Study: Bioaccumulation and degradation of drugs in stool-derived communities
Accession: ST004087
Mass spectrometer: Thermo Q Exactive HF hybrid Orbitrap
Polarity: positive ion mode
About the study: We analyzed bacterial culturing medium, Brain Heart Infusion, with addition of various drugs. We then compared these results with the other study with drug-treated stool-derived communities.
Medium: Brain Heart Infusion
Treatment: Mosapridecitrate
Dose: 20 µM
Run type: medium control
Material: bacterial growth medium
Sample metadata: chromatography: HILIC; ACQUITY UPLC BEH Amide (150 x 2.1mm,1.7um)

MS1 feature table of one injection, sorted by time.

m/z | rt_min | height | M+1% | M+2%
199.1886 | 0.35 | 1.0e6 | - | -
332.9110 | 0.35 | 1.0e6 | - | -
142.9912 | 0.35 | 1.0e6 | - | -
327.9181 | 0.35 | 8.8e5 | - | -
89.0601 | 0.35 | 6.5e5 | - | -
125.9724 | 0.35 | 5.0e5 | - | -
177.9798 | 0.35 | 4.8e5 | - | -
304.9028 | 0.35 | 4.1e5 | - | -
209.9462 | 0.35 | 4.1e5 | - | -
143.9810 | 0.35 | 3.8e5 | - | -
103.1314 | 0.35 | 3.6e5 | - | -
160.9646 | 0.35 | 3.5e5 | - | -
124.0871 | 0.36 | 3.5e6 | 8 | -
330.9158 | 0.36 | 2.6e6 | - | -
589.3971 | 0.36 | 1.6e6 | 32 | -
536.1659 | 0.36 | 1.0e6 | - | -
433.8195 | 0.36 | 9.2e5 | - | -
708.5120 | 0.36 | 9.0e5 | 38 | -
680.4806 | 0.36 | 6.5e5 | 54 | -
538.1633 | 0.36 | 3.8e5 | - | -
663.4537 | 0.36 | 3.7e5 | 53 | -
110.5188 | 0.36 | 3.4e5 | - | -
171.1492 | 0.37 | 9.4e5 | - | -
355.8765 | 0.37 | 6.2e5 | - | -
228.0075 | 0.37 | 5.1e5 | - | -
654.3319 | 0.37 | 3.7e5 | - | -
419.3157 | 0.37 | 3.6e5 | - | -
488.1945 | 0.37 | 8.3e5 | - | -
205.1436 | 0.38 | 1.7e6 | - | -
169.9774 | 0.38 | 1.1e6 | - | -
358.2015 | 0.38 | 1.0e6 | - | -
183.0311 | 0.38 | 5.6e5 | - | -
139.9987 | 0.38 | 5.2e5 | - | -
477.3652 | 0.38 | 4.9e5 | - | -
219.9727 | 0.38 | 3.4e5 | - | -
338.3419 | 0.39 | 2.0e6 | - | -
569.4062 | 0.39 | 1.9e6 | - | -
87.0445 | 0.39 | 1.7e6 | - | -
351.2353 | 0.39 | 1.1e6 | - | -
220.1697 | 0.39 | 7.7e5 | - | -
158.1540 | 0.39 | 5.0e5 | - | -
384.3473 | 0.39 | 4.4e5 | - | -
537.5357 | 0.39 | 4.0e5 | - | -
421.2510 | 0.39 | 3.5e5 | - | -
565.5670 | 0.39 | 3.4e5 | - | -
220.1334 | 0.39 | 3.3e5 | - | -
559.1654 | 0.39 | 3.8e6 | 32 | 13
600.1921 | 0.39 | 3.2e6 | 34 | 24
454.2617 | 0.39 | 2.7e6 | - | -
500.2672 | 0.39 | 2.3e6 | - | -
179.1543 | 0.39 | 2.3e6 | - | -
213.1387 | 0.39 | 1.9e6 | - | -
239.1277 | 0.39 | 7.4e5 | - | -
217.1072 | 0.39 | 7.0e5 | - | -
165.1388 | 0.39 | 7.0e5 | - | -
163.0754 | 0.39 | 5.6e5 | - | -
393.2202 | 0.39 | 5.0e5 | - | -
206.1175 | 0.39 | 3.3e5 | - | -
172.9564 | 0.40 | 2.8e6 | - | -
234.1322 | 0.40 | 2.5e6 | - | -
426.2301 | 0.40 | 2.2e6 | - | -
130.0500 | 0.40 | 1.9e6 | - | -
248.1477 | 0.40 | 1.8e6 | - | -
359.3156 | 0.40 | 1.8e6 | - | -
472.2360 | 0.40 | 1.8e6 | - | -
135.0918 | 0.40 | 1.6e6 | - | -
369.2461 | 0.40 | 1.2e6 | - | -
188.0005 | 0.40 | 1.2e6 | - | -
419.7322 | 0.40 | 1.2e6 | - | -
178.1227 | 0.40 | 9.9e5 | - | -
147.1128 | 0.40 | 9.0e5 | - | -
175.1190 | 0.40 | 8.1e5 | - | -
174.9534 | 0.40 | 7.9e5 | - | -
313.2738 | 0.40 | 7.8e5 | - | -
199.9753 | 0.40 | 5.9e5 | - | -
150.0584 | 0.40 | 3.3e5 | - | -
222.1853 | 0.41 | 4.2e6 | 16 | -
572.1606 | 0.41 | 4.1e6 | 27 | 27
355.2843 | 0.41 | 4.1e6 | - | -
531.1341 | 0.41 | 3.9e6 | 33 | -
331.2843 | 0.41 | 3.8e6 | 16 | -
373.2950 | 0.41 | 3.1e6 | - | -
224.0117 | 0.41 | 2.9e6 | - | -
395.2769 | 0.41 | 2.4e6 | - | -
250.1648 | 0.41 | 1.6e6 | - | -
226.0122 | 0.41 | 1.2e6 | - | -
348.3110 | 0.41 | 1.2e6 | - | -
151.1230 | 0.41 | 9.0e5 | - | -
64.0163 | 0.41 | 7.0e5 | - | -
213.9830 | 0.41 | 6.1e5 | - | -
570.1656 | 0.41 | 5.1e5 | 56 | -
290.1863 | 0.41 | 4.7e5 | - | -
239.2369 | 0.41 | 4.6e5 | - | -
182.0222 | 0.41 | 3.6e5 | - | -
311.1854 | 0.42 | 2.2e6 | - | -
164.1071 | 0.42 | 1.1e6 | - | -
229.1336 | 0.42 | 1.1e6 | - | -
401.2403 | 0.42 | 1.0e6 | - | -
150.0914 | 0.42 | 8.0e5 | - | -
306.2175 | 0.42 | 7.4e5 | - | -
91.0546 | 0.42 | 6.7e5 | - | -
228.1957 | 0.42 | 5.8e5 | - | -
182.9389 | 0.42 | 5.0e5 | - | -
107.0858 | 0.42 | 4.6e5 | - | -
255.1593 | 0.42 | 3.8e5 | - | -
138.0914 | 0.42 | 2.7e6 | - | -
149.1172 | 0.42 | 2.1e6 | - | -
110.5219 | 0.42 | 1.9e6 | - | -
151.0754 | 0.42 | 1.4e6 | - | -
146.0601 | 0.42 | 1.3e6 | - | -
218.1177 | 0.42 | 1.3e6 | - | -
105.7894 | 0.42 | 1.0e6 | - | -
267.1705 | 0.42 | 1.0e6 | - | -
215.1180 | 0.42 | 9.1e5 | - | -
251.1855 | 0.42 | 8.6e5 | - | -
194.1176 | 0.42 | 8.2e5 | - | -
148.0757 | 0.42 | 8.1e5 | - | -
236.1283 | 0.42 | 7.7e5 | - | -
97.0651 | 0.42 | 6.7e5 | - | -
186.1489 | 0.42 | 5.3e5 | - | -
183.1016 | 0.42 | 5.0e5 | - | -
193.1700 | 0.43 | 4.6e6 | - | -
227.1754 | 0.43 | 3.1e6 | - | -
111.0205 | 0.43 | 2.9e6 | - | -
181.1335 | 0.43 | 2.8e6 | - | -
207.1856 | 0.43 | 2.4e6 | - | -
95.0608 | 0.43 | 2.0e6 | - | -
368.1268 | 0.43 | 2.0e6 | - | -
170.1176 | 0.43 | 1.8e6 | - | -
184.1333 | 0.43 | 1.6e6 | - | -
130.1591 | 0.43 | 1.6e6 | - | -
120.0446 | 0.43 | 1.5e6 | - | -
97.5147 | 0.43 | 1.4e6 | - | -
112.0182 | 0.43 | 1.3e6 | - | -
231.0934 | 0.43 | 1.3e6 | - | -
242.2843 | 0.43 | 1.2e6 | - | -
166.1227 | 0.43 | 1.2e6 | - | -
102.0917 | 0.43 | 1.2e6 | - | -
195.1492 | 0.43 | 1.2e6 | - | -
109.5218 | 0.43 | 8.8e5 | - | -
219.1129 | 0.43 | 8.8e5 | - | -
140.0707 | 0.43 | 8.7e5 | - | -
361.0844 | 0.43 | 8.5e5 | - | -
230.1178 | 0.43 | 7.9e5 | - | -
205.0173 | 0.43 | 7.5e5 | - | -
223.1442 | 0.43 | 6.9e5 | - | -
190.0864 | 0.43 | 6.7e5 | - | -
116.1072 | 0.43 | 6.5e5 | - | -
342.1814 | 0.43 | 6.0e5 | - | -
191.1178 | 0.43 | 5.5e5 | - | -
340.1663 | 0.43 | 5.1e5 | - | -
172.1332 | 0.43 | 4.9e5 | - | -
168.0655 | 0.43 | 4.7e5 | - | -
185.9834 | 0.43 | 4.6e5 | - | -
160.0969 | 0.43 | 4.0e5 | - | -
137.9878 | 0.43 | 3.9e5 | - | -
257.1286 | 0.43 | 3.8e5 | - | -
127.0392 | 0.43 | 3.7e5 | - | -
180.1019 | 0.43 | 4.6e6 | - | -
265.0972 | 0.43 | 4.5e6 | 11 | -
200.9958 | 0.43 | 4.3e6 | - | -
522.0888 | 0.43 | 4.2e6 | 21 | 26
106.0387 | 0.43 | 3.8e6 | - | -
213.1597 | 0.43 | 3.4e6 | - | -
466.1140 | 0.43 | 3.3e6 | - | -
116.1436 | 0.43 | 3.1e6 | - | -
444.1462 | 0.43 | 3.1e6 | 26 | 39
200.0287 | 0.43 | 2.9e6 | - | -
468.1115 | 0.43 | 2.8e6 | - | -
359.8185 | 0.43 | 2.7e6 | - | -
106.0410 | 0.43 | 2.7e6 | - | -
326.9201 | 0.43 | 2.7e6 | - | -
231.1127 | 0.43 | 2.6e6 | - | -
393.1222 | 0.43 | 2.6e6 | - | -
181.9884 | 0.43 | 2.5e6 | - | -
430.2008 | 0.43 | 2.3e6 | - | -
354.1112 | 0.43 | 2.3e6 | - | -
105.7906 | 0.43 | 2.3e6 | - | -
210.1125 | 0.43 | 2.2e6 | - | -
424.1273 | 0.43 | 2.2e6 | - | -
285.8935 | 0.43 | 1.9e6 | - | -
433.8195 | 0.43 | 1.7e6 | - | -
105.7926 | 0.43 | 1.7e6 | - | -
193.1336 | 0.43 | 1.7e6 | - | -
261.1597 | 0.43 | 1.5e6 | - | -
405.8242 | 0.43 | 1.5e6 | - | -
207.1129 | 0.43 | 1.5e6 | - | -
179.1180 | 0.43 | 1.4e6 | - | -
356.2542 | 0.43 | 1.4e6 | - | -
99.0141 | 0.43 | 1.3e6 | - | -
247.1441 | 0.43 | 1.2e6 | - | -
332.9115 | 0.43 | 1.1e6 | - | -
350.1005 | 0.43 | 1.1e6 | - | -
311.0690 | 0.43 | 1.0e6 | - | -
246.8630 | 0.43 | 1.0e6 | - | -
212.1415 | 0.43 | 1.0e6 | - | -
407.8241 | 0.43 | 1.0e6 | - | -
129.9588 | 0.43 | 1.0e6 | - | -
183.1492 | 0.43 | 9.9e5 | - | -
196.1332 | 0.43 | 9.3e5 | - | -
135.1016 | 0.43 | 9.3e5 | - | -
343.0583 | 0.43 | 9.0e5 | - | -
122.0717 | 0.43 | 8.8e5 | - | -
65.0061 | 0.43 | 8.7e5 | - | -
122.0602 | 0.43 | 8.7e5 | - | -
317.2073 | 0.43 | 8.4e5 | - | -
88.0761 | 0.43 | 8.0e5 | - | -
106.2896 | 0.43 | 7.9e5 | - | -
532.0102 | 0.43 | 7.6e5 | - | -
208.0970 | 0.43 | 7.6e5 | - | -
301.2121 | 0.43 | 7.4e5 | - | -
83.0608 | 0.43 | 6.7e5 | - | -
173.0921 | 0.43 | 6.6e5 | - | -
221.1286 | 0.43 | 6.5e5 | - | -
179.0815 | 0.43 | 6.2e5 | - | -
196.0479 | 0.43 | 5.5e5 | - | -
124.0395 | 0.43 | 5.5e5 | - | -
181.9929 | 0.43 | 5.3e5 | - | -
286.8921 | 0.43 | 5.3e5 | - | -
252.1707 | 0.43 | 4.6e5 | - | -
176.0706 | 0.43 | 3.9e5 | - | -
386.0800 | 0.44 | 4.0e6 | - | -
453.3071 | 0.44 | 1.3e6 | - | -
182.1176 | 0.44 | 1.3e6 | - | -
178.0863 | 0.44 | 1.1e6 | - | -
379.1064 | 0.44 | 1.0e6 | - | -
327.9188 | 0.44 | 9.5e5 | - | -
142.0055 | 0.44 | 9.3e5 | - | -
388.2032 | 0.44 | 9.1e5 | - | -
424.6050 | 0.44 | 8.2e5 | - | -
186.1125 | 0.44 | 7.4e5 | - | -
195.1227 | 0.44 | 7.2e5 | - | -
336.0847 | 0.44 | 5.6e5 | - | -
250.1550 | 0.44 | 5.4e5 | - | -
404.1738 | 0.44 | 4.8e5 | - | -
94.0655 | 0.44 | 3.4e5 | - | -
329.0254 | 0.45 | 4.7e6 | - | -
183.1129 | 0.45 | 3.4e6 | - | -
370.0519 | 0.45 | 2.0e6 | - | -
100.0760 | 0.45 | 1.8e6 | - | -
158.0813 | 0.45 | 1.4e6 | - | -
146.0812 | 0.45 | 9.0e5 | - | -
427.1062 | 0.45 | 7.0e5 | - | -
199.1442 | 0.45 | 6.8e5 | - | -
61.2815 | 0.45 | 6.4e5 | - | -
169.0607 | 0.45 | 6.2e5 | - | -
279.1591 | 0.45 | 5.8e5 | - | -
177.1022 | 0.45 | 5.3e5 | - | -
107.0330 | 0.45 | 4.9e5 | - | -
86.0968 | 0.45 | 3.9e6 | - | -
133.0762 | 0.45 | 1.4e6 | - | -
108.0811 | 0.45 | 1.3e6 | - | -
107.0528 | 0.45 | 7.1e5 | - | -
160.0757 | 0.45 | 5.3e5 | - | -
515.9818 | 0.45 | 5.0e5 | - | -
91.0216 | 0.45 | 4.9e5 | - | -
189.1022 | 0.45 | 4.3e5 | - | -
163.0867 | 0.45 | 3.7e5 | - | -
122.0966 | 0.46 | 4.0e6 | 9 | -
90.0553 | 0.46 | 2.9e6 | - | -
151.0867 | 0.46 | 1.7e6 | 10 | -
130.0864 | 0.46 | 1.0e6 | - | -
136.0758 | 0.46 | 7.8e5 | - | -
286.1549 | 0.46 | 6.8e5 | - | -
155.1180 | 0.46 | 4.8e5 | - | -
114.0916 | 0.46 | 4.7e6 | - | -
124.0758 | 0.46 | 1.6e6 | - | -
188.0930 | 0.46 | 1.3e6 | - | -
339.0833 | 0.46 | 9.7e5 | - | -
140.1071 | 0.46 | 8.5e5 | - | -
126.0551 | 0.46 | 5.5e5 | - | -
318.8868 | 0.46 | 5.0e5 | - | -
119.0898 | 0.46 | 4.7e5 | - | -
281.0221 | 0.47 | 2.9e6 | 12 | 14
128.0708 | 0.47 | 2.7e6 | - | -
220.1445 | 0.47 | 2.5e6 | - | -
239.9955 | 0.47 | 2.5e6 | - | -
385.9257 | 0.47 | 1.9e6 | 12 | -
138.0550 | 0.47 | 1.8e6 | - | -
233.1034 | 0.47 | 1.6e6 | - | -
196.0969 | 0.47 | 1.0e6 | - | -
209.1286 | 0.47 | 9.5e5 | - | -
201.9911 | 0.47 | 8.3e5 | - | -
192.1019 | 0.47 | 8.1e5 | - | -
427.0623 | 0.47 | 5.5e5 | - | -
240.1231 | 0.47 | 4.5e5 | - | -
147.0918 | 0.47 | 4.5e5 | - | -
147.9837 | 0.47 | 3.5e5 | - | -
360.0232 | 0.47 | 3.4e5 | - | -
86.0968 | 0.48 | 4.1e6 | - | -
255.0766 | 0.48 | 2.3e6 | - | -
194.1541 | 0.48 | 1.7e6 | - | -
61.0402 | 0.48 | 1.1e6 | - | -
201.1235 | 0.48 | 7.8e5 | - | -
239.0114 | 0.48 | 4.8e5 | - | -
224.1281 | 0.48 | 4.6e5 | - | -
680.4799 | 0.48 | 4.0e5 | - | -
379.9629 | 0.48 | 3.6e5 | - | -
230.1752 | 0.49 | 8.2e5 | - | -
228.1232 | 0.49 | 7.9e5 | - | -
104.0709 | 0.49 | 6.5e5 | - | -
64.0163 | 0.49 | 4.1e5 | - | -
218.1540 | 0.49 | 3.5e5 | - | -
354.2389 | 0.49 | 1.2e6 | - | -
315.1916 | 0.49 | 1.1e6 | - | -
327.1916 | 0.49 | 1.0e6 | - | -
202.1228 | 0.49 | 5.7e5 | - | -
384.3473 | 0.49 | 5.2e5 | - | -
158.1541 | 0.49 | 4.6e5 | - | -
367.1066 | 0.49 | 4.0e5 | - | -
301.1759 | 0.50 | 1.6e6 | - | -
168.1020 | 0.50 | 1.1e6 | - | -
216.1595 | 0.50 | 9.1e5 | - | -
442.9837 | 0.50 | 5.0e5 | - | -
338.3419 | 0.50 | 4.4e5 | - | -
342.9312 | 0.50 | 4.2e5 | - | -
274.0276 | 0.50 | 3.5e5 | - | -
484.1198 | 0.50 | 3.4e5 | - | -
197.0010 | 0.50 | 4.2e6 | 10 | 22
140.0900 | 0.50 | 2.5e6 | - | -
155.9743 | 0.50 | 2.0e6 | - | -
303.0428 | 0.50 | 1.1e6 | - | -
340.2233 | 0.50 | 1.1e6 | - | -
297.0534 | 0.50 | 6.6e5 | - | -
407.9465 | 0.50 | 5.5e5 | - | -
156.0656 | 0.50 | 5.3e5 | - | -
173.9851 | 0.50 | 5.0e5 | - | -
262.1075 | 0.50 | 4.0e5 | - | -
99.5126 | 0.50 | 3.5e5 | - | -
86.0969 | 0.51 | 3.8e6 | - | -
215.0850 | 0.51 | 1.4e6 | - | -
253.1548 | 0.51 | 1.1e6 | - | -
214.1071 | 0.51 | 7.2e5 | - | -
264.1596 | 0.51 | 7.1e5 | - | -
214.1441 | 0.51 | 4.4e5 | - | -
163.0696 | 0.51 | 4.3e5 | - | -
164.0707 | 0.52 | 2.6e6 | - | -
89.5071 | 0.52 | 1.1e6 | - | -
110.5222 | 0.52 | 9.0e5 | - | -
112.0182 | 0.52 | 7.5e5 | - | -
74.0606 | 0.52 | 5.0e5 | - | -
144.1020 | 0.52 | 2.2e6 | - | -
287.1602 | 0.52 | 7.8e5 | - | -
228.0076 | 0.52 | 3.9e5 | - | -
335.1603 | 0.52 | 3.4e5 | - | -
257.1861 | 0.53 | 4.6e6 | 12 | -
162.0663 | 0.53 | 4.4e6 | - | -
356.2546 | 0.53 | 3.7e6 | 21 | -
124.0871 | 0.53 | 3.5e6 | - | -
271.2017 | 0.53 | 2.0e6 | 20 | -
155.0816 | 0.53 | 1.9e6 | - | -
121.0762 | 0.53 | 1.9e6 | - | -
236.1282 | 0.53 | 1.9e6 | - | -
326.0799 | 0.53 | 1.8e6 | 20 | -
111.0205 | 0.53 | 1.6e6 | - | -
166.0975 | 0.53 | 1.3e6 | - | -
398.2288 | 0.53 | 1.3e6 | - | -
239.1391 | 0.53 | 1.2e6 | - | -
158.1177 | 0.53 | 1.1e6 | - | -
206.1289 | 0.53 | 8.5e5 | - | -
390.2388 | 0.53 | 8.1e5 | - | -
212.1283 | 0.53 | 7.6e5 | - | -
291.1704 | 0.53 | 7.5e5 | - | -
326.2075 | 0.53 | 6.6e5 | - | -
265.1547 | 0.53 | 6.5e5 | - | -
150.0584 | 0.53 | 5.2e5 | - | -
335.1966 | 0.53 | 4.3e5 | - | -
207.1242 | 0.53 | 4.0e5 | - | -
70.0656 | 0.53 | 3.9e5 | - | -
289.1759 | 0.53 | 3.8e5 | - | -
269.1496 | 0.53 | 3.8e5 | - | -
187.1078 | 0.53 | 3.5e5 | - | -
188.1282 | 0.54 | 2.5e6 | - | -
285.1442 | 0.54 | 2.0e6 | - | -
185.1286 | 0.54 | 1.9e6 | - | -
212.0918 | 0.54 | 1.6e6 | - | -
275.1390 | 0.54 | 1.5e6 | - | -
188.0741 | 0.54 | 1.4e6 | - | -
98.0604 | 0.54 | 1.4e6 | - | -
120.0810 | 0.54 | 1.2e6 | - | -
310.0485 | 0.54 | 9.4e5 | - | -
312.0641 | 0.54 | 9.0e5 | - | -
300.1345 | 0.54 | 8.6e5 | - | -
299.1602 | 0.54 | 8.2e5 | - | -
279.1705 | 0.54 | 7.5e5 | - | -
343.2230 | 0.54 | 7.0e5 | - | -
273.1445 | 0.54 | 6.7e5 | - | -
97.5147 | 0.54 | 6.4e5 | - | -
303.0098 | 0.54 | 5.8e5 | - | -
237.1235 | 0.54 | 5.6e5 | - | -
475.2586 | 0.54 | 5.4e5 | - | -
313.1759 | 0.54 | 4.8e5 | - | -
373.9624 | 0.54 | 4.5e5 | - | -
99.0140 | 0.54 | 4.2e5 | - | -
251.1392 | 0.54 | 3.7e5 | - | -
109.5218 | 0.54 | 3.6e5 | - | -
229.1548 | 0.54 | 3.4e5 | - | -
185.0921 | 0.54 | 3.3e5 | - | -
169.0972 | 0.54 | 3.5e6 | - | -
230.1390 | 0.54 | 1.9e6 | - | -
